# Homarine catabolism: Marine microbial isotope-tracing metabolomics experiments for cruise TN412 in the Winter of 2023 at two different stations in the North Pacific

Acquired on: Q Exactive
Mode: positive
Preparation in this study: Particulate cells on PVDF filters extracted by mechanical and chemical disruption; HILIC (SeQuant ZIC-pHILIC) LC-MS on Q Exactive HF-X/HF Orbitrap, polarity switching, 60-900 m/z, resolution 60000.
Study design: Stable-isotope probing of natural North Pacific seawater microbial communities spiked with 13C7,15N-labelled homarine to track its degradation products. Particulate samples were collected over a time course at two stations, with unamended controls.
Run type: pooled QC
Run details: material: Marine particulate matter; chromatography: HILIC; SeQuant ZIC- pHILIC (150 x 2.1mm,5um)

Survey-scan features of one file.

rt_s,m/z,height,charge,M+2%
279,112.076,2.4e4,-,-
280,115.087,1.4e5,-,-
280,97.076,4.2e4,-,-
280,180.102,3.3e4,-,-
280,186.222,2.8e4,-,-
280,104.037,2.7e4,-,-
281,223.118,3.4e4,-,-
282,164.136,3.4e4,-,-
283,90.092,1.1e5,-,-
283,106.053,3.3e4,-,-
283,152.047,3.0e4,-,-
283,335.029,2.4e4,-,-
284,352.072,2.9e4,-,-
284,288.290,2.5e4,-,-
285,97.040,5.4e4,-,-
285,139.988,3.5e4,-,-
285,262.144,2.6e4,-,-
285,314.179,2.3e4,-,-
286,369.135,3.5e4,-,-
286,135.102,3.5e4,-,-
286,210.107,3.0e4,-,-
286,125.090,2.9e4,-,-
286,99.092,2.4e4,-,-
287,254.161,7.4e4,-,-
287,273.095,4.0e4,-,-
288,106.066,5.3e4,-,-
288,92.058,2.6e4,-,-
289,120.102,2.3e5,-,-
289,207.124,1.5e5,-,-
289,131.118,3.8e4,-,-
289,199.169,3.2e4,-,-
289,158.154,3.1e4,-,-
289,244.264,2.9e4,-,-
289,332.186,2.6e4,-,-
290,192.077,9.8e4,-,-
290,282.030,3.0e4,-,-
290,355.368,2.8e4,-,-
291,199.181,3.3e4,-,-
291,87.056,3.2e4,-,-
291,189.123,2.6e4,-,-
293,180.102,2.5e4,-,-
293,195.088,2.4e4,-,-
295,84.064,7.2e4,-,-
295,141.113,4.2e4,-,-
295,108.081,3.1e4,-,-
296,112.062,7.9e4,-,-
296,132.102,5.4e4,-,-
296,380.191,3.7e4,-,-
298,131.057,3.6e4,-,-
298,73.077,3.3e4,-,-
298,123.056,3.1e4,-,-
298,217.089,2.9e4,-,-
298,172.097,2.3e4,-,-
299,408.223,3.8e4,-,-
299,89.035,2.9e4,-,-
299,270.038,2.7e4,-,-
300,215.088,2.9e4,-,-
300,288.290,2.5e4,-,-
301,117.102,3.7e4,-,-
301,111.067,3.2e4,-,-
301,208.170,3.0e4,-,-
302,80.050,9.2e4,-,-
302,236.073,3.7e4,-,-
302,100.040,3.5e4,-,-
302,243.207,2.4e4,-,-
303,149.092,3.6e4,-,-
303,226.053,2.9e4,-,-
303,270.111,2.9e4,-,-
304,112.420,5.4e4,-,-
304,66.035,3.2e4,-,-
304,77.039,3.0e4,-,-
304,154.086,2.5e4,-,-
305,85.077,3.5e4,-,-
305,171.138,2.9e4,-,-
305,424.263,2.5e4,-,-
306,85.051,8.5e4,-,-
306,105.045,5.8e4,-,-
306,282.030,3.3e4,-,-
308,269.100,1.2e5,1,-
308,157.097,3.9e4,-,-
308,297.041,3.4e4,-,-
308,340.348,2.4e4,-,-
308,310.926,1.4e5,-,-
308,332.162,4.5e4,-,-
308,111.067,2.9e4,-,-
309,97.076,4.2e4,-,-
309,109.102,3.4e4,-,-
309,104.107,3.1e4,-,-
309,270.098,2.8e4,-,-
309,257.267,2.6e4,-,-
309,112.051,2.5e4,-,-
310,116.071,3.2e4,-,-
310,112.143,2.7e4,-,-
311,270.111,2.7e4,-,-
311,357.099,2.6e4,-,-
311,150.027,2.6e4,-,-
311,95.019,2.4e4,-,-
311,216.095,2.4e4,-,-
311,522.014,2.4e4,-,-
312,180.102,3.0e4,-,-
313,228.007,3.6e4,-,-
314,137.065,1.9e5,-,-
314,199.169,3.5e4,-,-
315,110.072,3.1e4,-,-
316,148.097,3.0e4,-,-
317,158.081,2.9e4,-,-
318,142.123,3.3e4,-,-
318,67.030,2.7e4,-,-
318,160.097,2.6e4,-,-
319,96.045,5.5e4,-,-
319,431.100,4.6e4,-,-
319,127.033,3.4e4,-,-
319,125.090,2.6e4,-,-
320,214.065,2.4e5,-,-
320,386.042,9.8e4,-,-
320,139.059,3.5e4,-,-
320,119.036,3.4e4,-,-
320,132.102,2.7e4,-,-
320,139.053,2.5e4,-,-
321,64.016,3.6e4,-,-
322,146.064,4.2e4,-,-
322,227.313,2.7e4,-,-
322,288.290,2.6e4,-,-
323,62.061,1.8e5,-,-
323,131.118,3.1e4,-,-
323,73.077,2.8e4,-,-
324,215.088,2.9e4,-,-
324,171.138,2.5e4,-,-
325,137.065,2.0e5,-,-
325,138.062,4.7e4,-,-
325,115.051,4.0e4,-,-
326,109.076,3.6e4,-,-
326,112.002,2.7e4,-,-
327,198.080,9.9e4,-,-
329,95.025,1.5e5,-,-
329,330.264,2.8e4,-,-
329,473.958,2.8e4,-,-
329,101.108,2.5e4,-,-
329,335.029,2.4e4,-,-
330,112.420,6.7e4,-,-
330,226.129,5.7e4,-,-
330,114.113,3.1e4,-,-
330,189.123,2.7e4,-,-
330,199.181,3.7e4,-,-
330,142.123,3.2e4,-,-
330,366.373,2.4e4,-,-
331,102.128,2.9e4,-,-
331,85.077,2.8e4,-,-
331,424.263,2.7e4,-,-
332,112.087,7.3e4,-,-
332,110.072,3.0e4,-,-
333,147.113,9.5e4,-,-
333,112.062,6.0e4,-,-
333,112.081,2.8e4,-,-
333,112.077,2.6e4,-,-
334,171.138,3.7e4,-,-
334,217.089,2.8e4,-,-
335,112.002,3.0e4,-,-
335,212.033,2.6e4,-,-
337,219.134,2.9e4,-,-
337,112.144,2.6e4,-,-
339,132.102,3.0e4,-,-
339,339.088,2.6e4,-,-
339,122.097,2.6e4,-,-
339,227.310,2.5e4,-,-
340,162.900,4.6e4,-,-
340,69.045,3.5e4,-,-
340,84.081,3.0e4,-,-
341,258.170,6.4e4,-,-
342,194.139,3.2e4,-,-
342,157.097,3.5e4,-,-
342,73.066,3.2e4,-,-
342,297.041,2.9e4,-,-
342,109.076,2.3e4,-,-
343,216.095,3.6e4,-,-
344,78.956,9.6e4,-,-
344,313.996,5.2e4,-,-
344,131.118,4.2e4,-,-
345,114.066,1.6e5,-,-
345,96.081,1.1e5,-,-
345,110.061,7.5e4,-,-
345,365.207,5.0e4,-,-
345,172.170,3.8e4,-,-
345,145.986,3.1e4,-,-
345,208.170,2.6e4,-,-
345,244.191,2.5e4,-,-
345,123.941,2.4e4,-,-
346,292.014,2.1e5,-,-
346,220.133,9.1e4,-,-
346,191.070,3.6e4,-,-
346,164.136,2.9e4,-,-
347,112.087,7.2e4,-,-
348,150.027,3.4e4,-,-
348,135.102,3.0e4,-,-
349,326.900,9.9e4,-,-
349,421.173,5.2e4,-,-
349,474.201,3.7e4,-,-
349,355.368,3.3e4,-,-
349,217.089,2.8e4,-,-
349,166.050,2.6e4,-,-
